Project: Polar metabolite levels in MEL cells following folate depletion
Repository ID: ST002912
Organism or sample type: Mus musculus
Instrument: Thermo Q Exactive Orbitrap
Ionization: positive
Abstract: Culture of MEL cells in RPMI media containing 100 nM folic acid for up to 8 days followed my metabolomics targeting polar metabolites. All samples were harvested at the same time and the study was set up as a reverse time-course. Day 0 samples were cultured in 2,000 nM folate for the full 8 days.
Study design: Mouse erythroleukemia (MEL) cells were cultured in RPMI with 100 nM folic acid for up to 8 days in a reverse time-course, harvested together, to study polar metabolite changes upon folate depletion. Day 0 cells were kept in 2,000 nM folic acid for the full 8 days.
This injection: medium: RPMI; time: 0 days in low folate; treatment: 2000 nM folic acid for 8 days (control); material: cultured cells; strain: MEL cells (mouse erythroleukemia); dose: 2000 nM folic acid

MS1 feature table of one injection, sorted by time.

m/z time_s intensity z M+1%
354.337 342 7.2e4 - -
288.119 342 6.2e4 - -
283.190 342 5.8e4 - -
540.448 342 5.7e4 - -
614.483 342 5.3e4 - -
146.081 342 5.3e4 - -
339.264 344 3.0e5 - -
162.069 344 2.0e5 - -
184.133 344 8.1e4 - -
200.128 345 7.4e4 - -
180.102 345 6.3e4 - -
133.134 345 5.6e4 - -
292.284 345 5.4e4 - -
211.169 345 5.4e4 - -
381.384 346 5.7e4 - -
88.051 348 1.4e5 - -
211.200 348 9.5e4 - -
139.018 348 6.9e4 - -
172.097 348 6.5e4 - -
231.207 348 5.2e4 - -
182.165 349 7.4e5 1 13
277.199 349 9.7e4 - -
125.107 349 8.5e4 - -
132.107 349 8.3e4 - -
301.285 349 5.5e4 - -
205.126 351 3.4e5 - -
344.163 351 2.3e5 1 18
648.462 351 8.1e4 - -
550.628 351 6.1e4 - -
203.184 351 6.0e4 - -
153.051 351 5.9e4 - -
133.134 351 5.3e4 - -
240.142 352 1.1e5 - -
168.158 352 6.0e4 - -
162.070 354 4.2e5 - -
162.082 354 2.9e5 - -
168.138 354 1.7e5 - -
132.107 354 1.3e5 - -
360.977 354 1.1e5 - -
300.120 354 9.0e4 - -
100.112 354 8.7e4 - -
254.175 354 7.7e4 - -
471.105 354 7.1e4 - -
339.180 354 7.1e4 - -
334.331 354 5.8e4 - -
336.105 354 5.4e4 - -
223.094 355 6.1e5 1 10
184.058 355 3.2e5 - -
146.053 355 1.1e5 - -
143.056 356 1.6e5 - -
115.061 356 1.3e5 - -
160.181 356 8.1e4 - -
200.032 356 7.4e4 - -
470.440 356 7.1e4 - -
238.180 356 6.3e4 - -
170.118 356 6.1e4 - -
250.051 356 5.8e4 - -
410.186 356 5.3e4 - -
126.054 358 3.9e5 - -
273.119 358 1.9e5 - -
206.040 358 1.9e5 - -
128.059 358 1.4e5 - -
168.090 358 1.2e5 - -
133.099 358 1.0e5 - -
157.109 358 9.8e4 - -
730.537 358 7.5e4 - -
305.171 358 7.3e4 - -
173.128 358 7.1e4 - -
147.169 358 5.6e4 - -
411.045 358 5.3e4 - -
169.170 358 5.2e4 - -
163.073 359 2.2e5 - -
134.106 359 1.3e5 - -
131.053 359 1.2e5 - -
241.059 359 1.2e5 - -
91.743 359 9.8e4 - -
129.139 359 8.4e4 - -
227.103 359 7.9e4 - -
262.165 359 6.5e4 - -
272.138 359 6.4e4 - -
141.123 359 6.1e4 - -
306.181 359 6.0e4 - -
252.119 359 5.5e4 - -
202.035 359 5.4e4 - -
136.022 359 5.4e4 - -
84.044 361 4.6e5 - -
370.233 361 2.6e5 - -
704.520 361 8.6e4 - -
157.170 361 6.2e4 - -
514.312 361 5.8e4 - -
87.100 362 3.3e5 - -
280.150 362 1.8e5 - -
469.436 362 1.8e5 - -
162.132 362 1.0e5 - -
162.144 362 8.0e4 - -
316.212 362 7.3e4 - -
70.065 362 7.0e4 - -
138.122 362 7.0e4 - -
234.982 362 5.3e4 - -
254.211 362 5.2e4 - -
